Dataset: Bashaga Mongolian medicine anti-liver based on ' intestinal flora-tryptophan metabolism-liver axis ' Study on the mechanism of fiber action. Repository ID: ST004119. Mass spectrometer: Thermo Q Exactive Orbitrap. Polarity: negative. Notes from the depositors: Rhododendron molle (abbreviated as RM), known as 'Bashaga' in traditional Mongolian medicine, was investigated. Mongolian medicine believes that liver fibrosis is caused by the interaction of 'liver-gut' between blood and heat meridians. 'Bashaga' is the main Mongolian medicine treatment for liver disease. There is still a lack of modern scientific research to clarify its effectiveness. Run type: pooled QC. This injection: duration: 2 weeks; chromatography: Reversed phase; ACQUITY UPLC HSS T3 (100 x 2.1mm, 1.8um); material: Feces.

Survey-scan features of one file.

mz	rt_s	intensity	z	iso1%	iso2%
271.047	183	3.3e5	-	-	-
281.070	183	2.9e5	-	-	-
337.039	183	2.9e5	-	-	-
279.091	183	2.7e5	-	-	-
248.056	183	2.7e5	-	-	-
350.968	183	2.7e5	-	-	-
147.032	183	2.6e5	-	-	-
324.945	183	2.5e5	-	-	-
441.122	183	2.0e5	-	-	-
339.111	183	1.8e5	-	-	-
216.033	183	1.7e5	-	-	-
335.080	183	1.7e5	-	-	-
308.078	183	1.6e5	-	-	-
445.153	183	1.6e5	-	-	-
247.064	183	1.4e5	-	-	-
194.045	183	1.4e5	-	-	-
301.075	183	1.3e5	-	-	-
243.087	183	1.3e5	-	-	-
357.214	183	1.3e5	-	-	-
333.065	183	1.3e5	-	-	-
309.138	183	1.1e5	-	-	-
483.097	183	1.0e5	-	-	-
325.086	183	9.8e4	-	-	-
324.109	183	6.3e4	-	-	-
339.055	183	4.4e4	-	-	-
377.125	186	3.4e5	-	-	-
296.617	186	3.3e5	-	-	-
201.076	186	2.4e5	-	-	-
330.204	186	1.6e5	-	-	-
300.193	186	1.3e5	-	-	-
299.071	186	1.2e5	-	-	-
433.114	186	1.1e5	-	-	-
557.141	186	1.0e5	-	-	-
271.083	186	9.9e4	-	-	-
244.028	186	5.9e4	-	-	-
366.887	188	3.8e5	-	-	-
365.127	188	3.4e5	-	-	-
368.884	188	3.0e5	-	-	-
175.060	188	2.5e5	-	-	-
237.088	188	2.3e5	-	-	-
435.206	188	2.3e5	-	-	-
467.065	188	1.9e5	-	-	-
261.088	188	1.6e5	-	-	-
391.198	188	1.4e5	-	-	-
240.088	188	1.4e5	-	-	-
373.177	188	1.4e5	-	-	-
539.171	188	1.4e5	-	-	-
523.275	188	1.2e5	-	-	-
196.061	188	1.1e5	-	-	-
391.118	188	9.0e4	-	-	-
387.122	188	6.1e4	-	-	-
255.087	190	4.5e5	-	-	-
197.118	190	3.4e5	-	-	-
277.156	190	2.6e5	-	-	-
203.092	190	1.5e5	-	-	-
394.114	190	1.5e5	-	-	-
301.140	190	1.2e5	-	-	-
459.170	190	1.2e5	-	-	-
294.098	190	1.2e5	-	-	-
295.130	190	1.1e5	-	-	-
681.277	190	6.2e4	-	-	-
133.065	192	5.1e5	-	-	-
437.090	192	3.6e5	-	-	-
361.141	192	3.5e5	-	-	-
323.117	192	2.9e5	-	-	-
467.102	192	2.5e5	-	-	-
280.119	192	2.2e5	-	-	-
123.044	192	2.0e5	-	-	-
249.080	192	1.8e5	-	-	-
180.029	192	1.6e5	-	-	-
213.076	192	1.5e5	-	-	-
417.159	192	1.2e5	-	-	-
303.607	192	1.2e5	-	-	-
334.177	192	9.5e4	-	-	-
337.096	192	9.5e4	-	-	-
391.106	192	8.7e4	-	-	-
427.234	194	4.8e5	1	22	-
265.106	194	4.4e5	-	-	-
295.122	194	4.4e5	-	-	-
343.086	194	4.1e5	-	-	-
241.072	194	3.6e5	-	-	-
323.080	194	3.3e5	-	-	-
135.044	194	2.7e5	-	-	-
291.181	194	2.2e5	-	-	-
215.128	194	1.9e5	-	-	-
464.277	194	1.7e5	-	-	-
247.119	194	1.6e5	-	-	-
461.148	194	1.6e5	-	-	-
224.056	194	9.3e4	-	-	-
331.176	196	4.7e5	-	-	-
381.228	196	4.3e5	-	-	-
261.134	196	4.1e5	-	-	-
473.323	196	3.3e5	-	-	-
253.108	196	3.2e5	-	-	-
631.241	196	3.0e5	-	-	-
424.219	196	2.8e5	-	-	-
423.076	196	2.2e5	-	-	-
275.060	196	2.1e5	-	-	-
262.072	196	1.9e5	-	-	-
665.282	196	1.9e5	-	-	-
327.145	196	1.5e5	-	-	-
353.197	196	1.5e5	-	-	-
355.143	196	1.4e5	-	-	-
203.128	198	3.9e5	-	-	-
275.150	198	3.9e5	-	-	-
482.287	198	3.4e5	-	-	-
377.218	198	3.4e5	-	-	-
591.282	198	3.3e5	-	-	-
289.976	198	2.8e5	-	-	-
239.092	198	2.6e5	-	-	-
132.044	198	2.2e5	-	-	-
303.181	198	2.1e5	-	-	-
276.085	198	2.1e5	-	-	-
283.085	198	2.0e5	-	-	-
614.272	198	1.9e5	-	-	-
196.007	198	1.9e5	-	-	-
221.085	198	1.9e5	-	-	-
633.257	198	1.6e5	-	-	-
349.096	198	1.5e5	-	-	-
543.317	198	1.5e5	-	-	-
373.096	198	1.5e5	-	-	-
199.097	198	1.4e5	-	-	-
313.129	198	1.3e5	-	-	-
261.171	198	1.3e5	-	-	-
325.096	198	1.1e5	-	-	-
505.266	198	1.1e5	-	-	-
315.099	198	9.5e4	-	-	-
331.140	198	8.2e4	-	-	-
210.077	198	7.3e4	-	-	-
181.086	200	5.3e5	-	-	-
224.092	200	5.3e5	-	-	-
231.123	200	4.9e5	-	-	-
479.149	200	4.9e5	-	-	-
333.192	200	4.8e5	-	-	-
319.213	200	4.0e5	-	-	-
254.103	200	3.7e5	-	-	-
253.071	200	3.3e5	-	-	-
153.868	200	3.2e5	-	-	-
431.174	200	3.2e5	-	-	-
349.133	200	3.0e5	-	-	-
456.282	200	2.8e5	-	-	-
939.641	200	2.7e5	-	-	-
828.556	200	2.7e5	-	-	-
175.097	200	2.5e5	-	-	-
151.039	200	2.1e5	-	-	-
425.219	200	2.1e5	-	-	-
269.103	200	2.0e5	-	-	-
435.260	200	1.8e5	-	-	-
435.167	200	1.8e5	-	-	-
315.090	200	1.8e5	-	-	-
155.865	200	1.7e5	-	-	-
323.161	200	1.7e5	-	-	-
252.033	200	1.7e5	-	-	-
498.256	200	1.5e5	-	-	-
470.260	200	1.5e5	-	-	-
439.164	200	1.4e5	-	-	-
213.113	200	1.2e5	-	-	-
431.211	200	1.2e5	-	-	-
261.080	200	9.7e4	-	-	-
281.139	202	5.3e5	1	24	-
211.097	202	4.3e5	-	-	-
313.166	202	4.3e5	-	-	-
423.297	202	3.7e5	-	-	-
237.080	202	3.6e5	-	-	-
339.094	202	3.2e5	-	-	-
407.265	202	3.1e5	-	-	-
417.196	202	2.5e5	-	-	-
391.140	202	2.2e5	-	-	-
393.286	202	2.0e5	-	-	-
465.180	202	1.7e5	-	-	-
317.161	202	1.7e5	-	-	-
315.145	202	1.5e5	-	-	-
377.291	202	1.4e5	-	-	-
507.281	202	1.4e5	-	-	-
439.292	202	1.4e5	-	-	-
252.088	202	1.4e5	-	-	-
357.065	202	1.2e5	-	-	-
401.126	202	1.2e5	-	-	-
395.207	202	1.2e5	-	-	-
463.164	202	1.2e5	-	-	-
497.312	204	4.9e5	-	-	-
447.130	204	4.4e5	-	-	-
485.222	204	3.6e5	-	-	-
419.211	204	3.2e5	-	-	-
448.282	204	3.1e5	-	-	-
429.159	204	3.1e5	-	-	-
375.203	204	2.7e5	-	-	-
403.142	204	2.3e5	-	-	-
513.307	204	2.0e5	-	-	-
417.120	204	2.0e5	-	-	-
329.161	204	1.9e5	-	-	-
452.250	204	1.6e5	-	-	-
419.229	204	1.6e5	-	-	-
353.160	204	1.2e5	-	-	-
243.899	204	1.0e5	-	-	-
591.319	206	5.0e5	-	-	-
471.243	206	3.9e5	-	-	-
353.127	206	3.7e5	-	-	-
405.250	206	3.4e5	-	-	-
297.134	206	3.2e5	-	-	-
